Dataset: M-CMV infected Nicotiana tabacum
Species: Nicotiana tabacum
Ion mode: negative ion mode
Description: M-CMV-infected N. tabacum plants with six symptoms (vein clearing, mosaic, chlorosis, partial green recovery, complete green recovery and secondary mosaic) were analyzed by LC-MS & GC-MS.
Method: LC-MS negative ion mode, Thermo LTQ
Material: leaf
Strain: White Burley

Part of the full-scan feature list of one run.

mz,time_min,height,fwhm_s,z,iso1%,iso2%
724.4,2.96,5.3e3,2,1,51,28
132.4,2.96,4.2e3,4,-,-,-
740.3,2.96,2.4e3,2,-,-,-
329.2,2.96,1.3e3,5,-,-,-
188.1,2.96,9.8e2,4,-,-,-
375.2,2.97,3.5e3,2,1,24,18
222.7,2.97,3.3e3,8,-,-,-
414.4,2.97,2.5e3,2,-,-,-
473.1,2.97,1.2e3,9,-,-,-
762.2,2.97,9.5e2,5,-,-,-
565.3,2.98,1.3e3,10,-,-,-
695.1,2.99,1.4e3,3,-,-,-
520.2,2.99,1.0e3,5,-,-,-
366.2,3.00,3.6e3,3,-,-,-
593.3,3.00,2.4e3,2,-,-,-
855.4,3.00,2.3e3,3,1,70,-
433.3,3.00,1.4e3,2,-,-,-
477.3,3.00,1.4e3,2,-,-,-
461.4,3.00,1.3e3,2,-,-,-
554.7,3.01,2.3e3,1,-,-,-
352.2,3.01,2.2e3,2,-,-,-
353.2,3.01,1.1e3,4,-,-,-
618.6,3.01,9.6e2,4,-,-,-
495.1,3.01,8.8e2,4,-,-,-
331.1,3.01,7.5e3,1,1,22,-
411.3,3.01,4.4e3,2,1,25,-
481.3,3.01,2.6e3,6,1,40,21
887.3,3.01,1.8e3,3,1,60,-
417.2,3.01,1.5e3,4,-,-,-
329.1,3.01,1.5e3,2,-,-,-
341.1,3.02,1.8e3,3,-,-,-
480.7,3.02,1.3e3,4,-,-,-
266.9,3.02,1.0e3,4,-,-,-
449.2,3.03,2.6e3,6,-,-,-
205.1,3.03,2.0e3,6,-,-,-
224.1,3.03,1.4e3,4,-,-,-
259.0,3.03,1.2e3,3,-,-,-
519.4,3.03,9.8e2,2,-,-,-
250.4,3.04,3.6e3,6,-,-,-
375.2,3.04,2.5e3,3,-,-,-
413.3,3.04,2.2e3,2,-,-,-
871.4,3.04,2.0e3,2,1,71,-
374.3,3.04,1.5e3,5,-,-,-
504.3,3.04,1.5e3,2,-,-,-
857.5,3.04,1.2e3,5,1,58,-
697.3,3.04,1.2e3,4,-,-,-
371.2,3.04,1.1e3,3,-,-,-
645.3,3.04,1.0e3,4,1,53,-
434.4,3.04,9.4e2,3,-,-,-
621.1,3.05,5.6e3,3,1,32,-
251.0,3.05,3.2e3,5,1,18,-
767.2,3.05,1.8e3,2,-,-,-
370.1,3.05,1.6e3,4,-,-,-
357.2,3.05,5.2e3,2,1,34,-
190.2,3.05,3.3e3,4,-,-,-
236.7,3.05,2.5e3,13,-,-,-
403.3,3.06,4.5e3,4,-,-,-
111.2,3.06,3.8e3,7,-,-,-
836.4,3.06,2.2e3,2,-,-,-
313.4,3.06,1.3e3,2,-,-,-
368.8,3.07,5.7e3,2,-,-,-
507.3,3.07,1.7e3,2,1,36,-
325.1,3.07,1.3e3,2,-,-,-
248.1,3.07,9.9e2,4,-,-,-
315.2,3.08,2.6e3,2,-,-,-
647.2,3.08,2.6e3,5,1,53,22
670.4,3.08,1.8e3,3,1,49,-
615.3,3.08,1.6e3,2,1,39,-
472.5,3.08,9.5e2,3,-,-,-
448.2,3.09,3.9e3,2,-,-,-
421.3,3.09,3.6e3,2,1,39,-
708.4,3.09,2.6e3,2,1,30,-
667.2,3.09,2.4e3,2,1,38,-
407.3,3.09,1.8e3,2,-,-,-
771.1,3.09,1.6e3,2,-,-,-
451.1,3.09,1.5e3,5,-,-,-
807.4,3.09,1.1e3,2,1,61,-
257.2,3.09,1.1e3,7,-,-,-
851.4,3.09,1.0e3,5,-,-,-
263.2,3.09,9.6e2,9,-,-,-
350.5,3.09,6.7e3,2,-,-,-
724.3,3.09,5.6e3,2,1,44,-
351.3,3.09,2.7e3,2,-,-,-
747.1,3.09,2.5e3,2,1,56,-
423.3,3.09,2.1e3,2,-,-,-
740.4,3.09,2.0e3,1,-,-,-
249.1,3.09,1.8e3,4,-,-,-
746.2,3.09,1.7e3,4,-,-,-
825.4,3.09,1.5e3,2,-,-,-
293.2,3.09,1.2e3,3,-,-,-
349.3,3.09,1.2e3,2,-,-,-
787.5,3.09,9.7e2,3,-,-,-
548.4,3.10,4.5e3,2,1,34,-
730.3,3.10,4.3e3,2,1,42,25
411.3,3.10,3.8e3,2,1,34,-
341.2,3.10,1.6e3,2,-,-,-
415.4,3.10,1.3e3,2,1,42,-
467.3,3.10,9.5e2,5,-,-,-
466.2,3.10,9.4e2,4,-,-,-
761.9,3.10,8.9e2,6,1,41,-
645.3,3.11,2.4e3,2,-,-,-
586.5,3.11,1.1e3,1,-,-,-
611.2,3.11,9.4e2,2,-,-,-
372.7,3.11,9.3e2,6,-,-,-
405.3,3.12,2.8e3,2,1,26,-
457.2,3.12,2.7e3,3,1,35,-
329.2,3.12,1.2e3,7,-,-,-
328.6,3.12,1.0e3,2,-,-,-
317.2,3.13,2.9e3,2,-,-,-
223.0,3.13,2.6e3,6,-,-,-
319.3,3.13,1.7e3,4,-,-,-
482.1,3.13,1.2e3,4,1,46,-
819.4,3.13,1.2e3,4,-,-,-
261.1,3.13,1.0e3,7,-,-,-
525.8,3.13,8.9e2,3,-,-,-
470.9,3.13,4.7e3,5,1,21,-
453.0,3.13,3.4e3,3,1,19,25
409.3,3.13,3.4e3,2,-,-,-
425.3,3.13,2.2e3,3,-,-,-
423.3,3.13,2.1e3,2,-,-,-
462.2,3.13,1.8e3,2,-,-,-
479.4,3.13,1.4e3,2,-,-,-
469.2,3.13,1.3e3,2,-,-,-
797.4,3.13,1.2e3,2,-,-,-
373.3,3.13,1.0e3,8,-,-,-
429.4,3.14,5.6e3,3,-,-,-
449.1,3.14,4.9e3,2,-,-,-
450.1,3.14,4.2e3,2,-,-,-
853.3,3.14,3.3e3,3,-,-,-
225.2,3.14,3.0e3,2,-,-,-
214.2,3.14,2.8e3,3,-,-,-
869.4,3.14,2.4e3,2,1,48,-
471.2,3.14,2.0e3,4,1,48,-
470.4,3.14,1.7e3,3,-,-,-
552.9,3.14,1.6e3,2,1,29,-
999.3,3.14,1.6e3,6,-,-,-
426.3,3.14,1.4e3,3,-,-,-
500.4,3.14,1.3e3,3,-,-,-
493.2,3.14,1.1e3,2,-,-,-
855.4,3.14,1.1e3,6,-,-,-
226.3,3.14,9.4e2,2,-,-,-
361.3,3.15,3.2e3,2,1,29,-
474.2,3.15,2.8e3,3,-,-,-
178.4,3.15,2.5e3,2,-,-,-
428.4,3.16,1.2e3,7,-,-,-
365.2,3.16,1.1e3,3,-,-,-
111.0,3.17,2.6e3,6,-,-,-
359.4,3.17,2.1e3,3,-,-,-
335.2,3.17,2.0e3,2,-,-,-
480.4,3.17,1.6e3,1,-,-,-
852.5,3.17,1.3e3,5,-,-,-
586.5,3.17,1.1e3,3,-,-,-
282.2,3.17,1.0e3,3,-,-,-
316.1,3.17,9.8e2,4,-,-,-
279.3,3.17,9.5e2,11,-,-,-
325.9,3.17,5.3e3,2,-,-,-
509.1,3.17,4.8e3,3,1,32,-
328.0,3.17,4.4e3,2,-,-,-
768.0,3.17,4.1e3,2,1,21,-
507.2,3.17,3.7e3,2,1,45,-
489.8,3.17,3.5e3,2,-,-,-
770.1,3.17,3.0e3,2,-,-,-
511.1,3.17,2.9e3,2,1,41,-
305.0,3.17,2.9e3,2,-,-,-
484.1,3.17,2.8e3,3,-,-,-
303.7,3.17,2.7e3,2,-,-,-
754.1,3.17,2.4e3,2,1,61,-
526.3,3.17,2.0e3,4,1,47,-
766.1,3.17,1.8e3,1,-,-,-
772.1,3.17,1.5e3,2,-,-,-
521.3,3.17,1.4e3,2,-,-,-
278.0,3.17,1.4e3,2,-,-,-
515.0,3.17,1.2e3,7,-,-,-
341.9,3.17,9.6e2,2,-,-,-
419.4,3.17,9.6e2,5,-,-,-
778.8,3.18,6.7e3,2,-,-,-
777.1,3.18,4.4e3,3,-,-,-
305.8,3.18,3.0e3,3,-,-,-
280.0,3.18,2.2e3,2,-,-,-
632.1,3.18,1.9e3,3,1,26,-
288.0,3.18,1.5e3,2,-,-,-
557.9,3.18,1.5e3,2,-,-,-
303.2,3.18,1.4e3,2,-,-,-
327.3,3.18,1.3e3,4,-,-,-
673.4,3.18,1.1e3,3,-,-,-
555.5,3.18,1.0e3,4,-,-,-
750.1,3.18,9.6e2,3,-,-,-
805.5,3.19,2.6e3,3,1,63,30
465.3,3.19,2.1e3,4,-,-,-
477.3,3.19,1.6e3,3,-,-,-
709.3,3.19,1.5e3,2,1,53,-
418.4,3.19,1.1e3,7,-,-,-
672.3,3.19,1.0e3,2,-,-,-
525.1,3.19,9.2e2,5,-,-,-
413.1,3.20,3.5e3,2,-,-,-
226.1,3.20,3.0e3,2,-,-,-
725.4,3.20,2.0e3,2,-,-,-
464.6,3.20,1.9e3,3,-,-,-
222.5,3.20,1.9e3,3,-,-,-
228.2,3.20,1.6e3,4,-,-,-
726.5,3.20,1.5e3,3,-,-,-
839.3,3.20,1.4e3,2,-,-,-
498.9,3.20,1.2e3,3,-,-,-
825.4,3.20,1.0e3,2,-,-,-
504.2,3.20,2.5e3,3,-,-,-
523.3,3.20,1.1e3,6,-,-,-
229.1,3.21,5.1e3,2,-,-,-
686.4,3.21,2.2e3,2,-,-,-
475.3,3.21,2.0e3,2,-,-,-
522.7,3.21,1.3e3,2,-,-,-
321.3,3.21,1.2e3,2,1,21,-
206.3,3.21,1.2e3,5,-,-,-
412.3,3.21,1.0e3,3,-,-,-
447.2,3.21,1.0e3,8,-,-,-
579.2,3.21,9.8e2,3,-,-,-
738.4,3.21,9.8e2,5,-,-,-
577.1,3.21,9.3e2,4,-,-,-
275.2,3.22,1.5e3,1,-,-,-
194.1,3.22,1.1e3,8,-,-,-
398.9,3.23,3.9e3,2,1,17,-
467.3,3.23,1.4e3,3,1,46,-
497.2,3.23,1.2e3,3,-,-,-
525.7,3.23,1.2e3,7,-,-,-
983.3,3.23,1.0e3,3,1,73,-
416.3,3.23,9.9e2,3,-,-,-
423.3,3.24,2.3e3,2,-,-,-
595.2,3.24,2.1e3,4,-,-,-
594.5,3.24,1.2e3,2,-,-,-
349.3,3.24,1.0e3,4,-,-,-
720.3,3.24,8.8e2,3,-,-,-
571.1,3.25,7.5e3,3,1,34,-
557.2,3.25,5.4e3,3,1,29,-
573.2,3.25,5.3e3,3,1,28,12
595.8,3.25,4.2e3,4,-,-,-
657.4,3.25,3.0e3,3,1,39,-
315.3,3.25,2.2e3,2,-,-,-
348.6,3.25,2.1e3,2,-,-,-
250.4,3.25,2.1e3,5,-,-,-
693.3,3.25,1.3e3,3,-,-,-
314.6,3.25,1.1e3,3,-,-,-
720.6,3.25,9.0e2,4,-,-,-
855.3,3.25,1.5e3,4,-,-,-
427.2,3.25,1.0e3,6,-,-,-
641.8,3.25,8.8e2,3,-,-,-
414.3,3.26,5.8e3,2,-,-,-
585.1,3.26,3.4e3,2,1,52,-
815.3,3.26,2.9e3,2,-,-,-
451.3,3.26,2.1e3,4,1,37,-
871.5,3.26,2.0e3,5,1,68,-
357.2,3.26,1.9e3,4,-,-,-
435.3,3.26,1.6e3,5,-,-,-
853.4,3.26,1.5e3,9,1,58,-
237.1,3.27,1.6e3,4,-,-,-
290.9,3.27,1.0e3,1,-,-,-
820.4,3.27,9.2e2,2,-,-,-
381.3,3.28,5.9e3,2,1,25,-
670.3,3.28,3.9e3,4,1,46,18
342.2,3.28,1.6e3,2,-,-,-
702.3,3.28,1.4e3,6,-,-,-
601.3,3.28,1.2e3,4,-,-,-
86.1,3.28,1.2e3,14,-,-,-
299.2,3.28,1.1e3,5,-,-,-
480.2,3.28,1.1e3,3,-,-,-
576.4,3.28,1.0e3,8,-,-,-
482.4,3.28,8.8e2,4,-,-,-
730.4,3.29,7.1e3,2,-,-,-
423.2,3.29,4.6e3,2,1,29,28
318.7,3.29,1.5e3,8,-,-,-
478.6,3.29,1.3e3,4,-,-,-
817.5,3.29,1.1e3,3,-,-,-
481.1,3.29,1.0e3,2,-,-,-
406.3,3.29,9.0e2,6,-,-,-
456.4,3.29,2.2e3,5,-,-,-
111.1,3.29,2.1e3,13,-,-,-
479.1,3.29,1.8e3,3,-,-,-
907.2,3.29,1.7e3,2,-,-,-
457.3,3.29,1.2e3,4,-,-,-
176.2,3.29,1.2e3,5,-,-,-
498.4,3.29,1.1e3,2,-,-,-
390.3,3.29,9.1e2,2,-,-,-
502.1,3.30,3.8e3,3,1,35,-
383.3,3.30,3.4e3,2,-,-,-
577.4,3.30,3.0e3,3,-,-,-
353.1,3.30,2.5e3,2,1,24,-
513.3,3.30,1.6e3,2,1,55,-
564.9,3.30,1.4e3,2,-,-,-
616.7,3.30,1.3e3,3,-,-,-
556.4,3.30,9.3e2,4,-,-,-
212.1,3.30,9.2e2,6,-,-,-
518.9,3.31,3.5e3,2,-,-,-
317.0,3.31,2.8e3,3,-,-,-
236.8,3.31,2.4e3,36,-,-,-
563.4,3.31,1.7e3,4,-,-,-
521.2,3.32,4.8e3,2,-,-,-
417.3,3.32,4.5e3,2,-,-,-
371.3,3.32,2.8e3,2,-,-,-
625.3,3.32,2.3e3,3,1,42,-
318.3,3.32,1.6e3,5,-,-,-
652.3,3.32,1.1e3,2,-,-,-
429.2,3.33,2.7e3,2,-,-,-
559.4,3.33,2.5e3,2,1,27,27
250.8,3.33,2.3e3,6,-,-,-
430.3,3.33,2.2e3,2,-,-,-
681.0,3.33,2.0e3,3,-,-,-
317.3,3.33,1.9e3,6,-,-,-
333.2,3.33,1.6e3,2,-,-,-
279.2,3.33,1.2e3,5,-,-,-
382.2,3.33,9.7e2,1,-,-,-
470.3,3.33,9.5e2,7,-,-,-
803.1,3.34,4.3e3,2,1,40,-
647.1,3.34,3.8e3,3,1,34,-
431.2,3.34,2.7e3,3,-,-,-
401.1,3.34,1.4e3,5,-,-,-
323.2,3.34,1.1e3,4,-,-,-
403.2,3.34,9.1e2,8,-,-,-
236.4,3.34,1.7e3,4,-,-,-
375.2,3.34,1.3e3,3,-,-,-
415.2,3.35,5.3e3,2,1,26,-
700.4,3.35,1.7e3,4,-,-,-
587.2,3.35,1.1e3,3,-,-,-
554.3,3.35,1.0e3,3,-,-,-
720.4,3.35,9.5e2,3,-,-,-
580.3,3.35,8.9e2,4,-,-,-
465.1,3.36,7.5e3,2,1,23,-
698.3,3.36,2.9e3,2,1,45,-
577.5,3.36,2.5e3,3,-,-,-
215.0,3.36,1.9e3,3,-,-,-
331.0,3.36,1.8e3,2,-,-,-
938.3,3.36,1.5e3,2,1,50,-
298.4,3.36,9.8e2,4,-,-,-
204.2,3.36,9.8e2,19,-,-,-
605.3,3.36,9.3e2,7,1,58,-
250.5,3.37,2.3e3,11,-,-,-
341.2,3.37,1.9e3,3,-,-,-
441.4,3.37,1.8e3,2,-,-,-
607.4,3.37,8.8e2,3,-,-,-
208.2,3.38,4.1e3,2,-,-,-
249.2,3.38,3.2e3,3,-,-,-
206.2,3.38,1.5e3,8,-,-,-
264.3,3.38,1.2e3,8,-,-,-
870.4,3.38,9.9e2,3,-,-,-
637.4,3.38,9.3e2,3,-,-,-
385.1,3.38,5.0e3,2,1,32,-
387.3,3.38,2.1e3,3,-,-,-
398.7,3.38,1.2e3,2,-,-,-
192.2,3.38,1.2e3,10,-,-,-
314.3,3.38,1.1e3,4,-,-,-
265.0,3.38,1.1e3,5,-,-,-
590.3,3.38,9.8e2,3,-,-,-
431.2,3.39,5.1e3,2,1,37,-
223.0,3.39,3.2e3,7,1,26,-
953.4,3.39,1.4e3,5,-,-,-
285.2,3.39,1.4e3,3,-,-,-
861.4,3.39,1.3e3,2,-,-,-
430.3,3.39,1.2e3,3,-,-,-
860.2,3.39,9.6e2,5,-,-,-
400.9,3.39,8.9e2,6,-,-,-
685.3,3.40,6.5e3,2,1,48,-
439.3,3.40,2.9e3,4,1,36,-
371.3,3.40,2.5e3,2,-,-,-
825.3,3.40,1.4e3,2,-,-,-
409.2,3.40,1.3e3,6,-,-,-
593.4,3.40,1.2e3,7,-,-,-
372.4,3.40,1.1e3,4,-,-,-
445.2,3.40,9.6e2,5,-,-,-
222.3,3.41,2.7e3,2,-,-,-
315.1,3.41,1.9e3,4,1,34,-
566.0,3.42,1.0e3,2,-,-,-
681.0,3.42,8.8e2,3,-,-,-
883.4,3.43,1.7e3,2,-,-,-
517.4,3.43,1.4e3,2,-,-,-
885.4,3.43,1.1e3,1,1,34,-
488.4,3.43,5.8e3,2,1,28,-
343.4,3.43,3.6e3,6,-,-,-
518.7,3.43,1.9e3,2,-,-,-
818.7,3.43,1.8e3,2,-,-,-
979.3,3.43,1.3e3,5,1,42,-
767.1,3.43,1.2e3,3,1,78,-
474.3,3.43,1.1e3,4,-,-,-
841.5,3.43,8.9e2,9,-,-,-
504.1,3.44,2.9e3,2,-,-,-
554.4,3.44,2.7e3,2,1,53,-
615.2,3.44,1.7e3,3,1,42,-
344.3,3.44,1.6e3,4,-,-,-
373.2,3.44,1.4e3,6,-,-,-
220.2,3.44,9.9e2,5,-,-,-
645.2,3.44,9.2e2,12,-,-,-
263.2,3.44,9.1e2,15,-,-,-
243.0,3.45,5.6e3,2,-,-,-
245.0,3.45,5.4e3,2,-,-,-
342.4,3.45,1.0e3,8,-,-,-
569.5,3.45,9.8e2,3,1,58,-
619.2,3.46,1.1e3,3,-,-,-
644.5,3.46,1.1e3,7,-,-,-
550.5,3.46,1.0e3,3,-,-,-
905.1,3.46,9.6e2,2,-,-,-
491.1,3.47,6.4e3,2,1,26,-
477.1,3.47,5.2e3,2,1,22,-
538.8,3.47,3.5e3,2,1,44,-
852.5,3.47,3.0e3,1,1,70,-
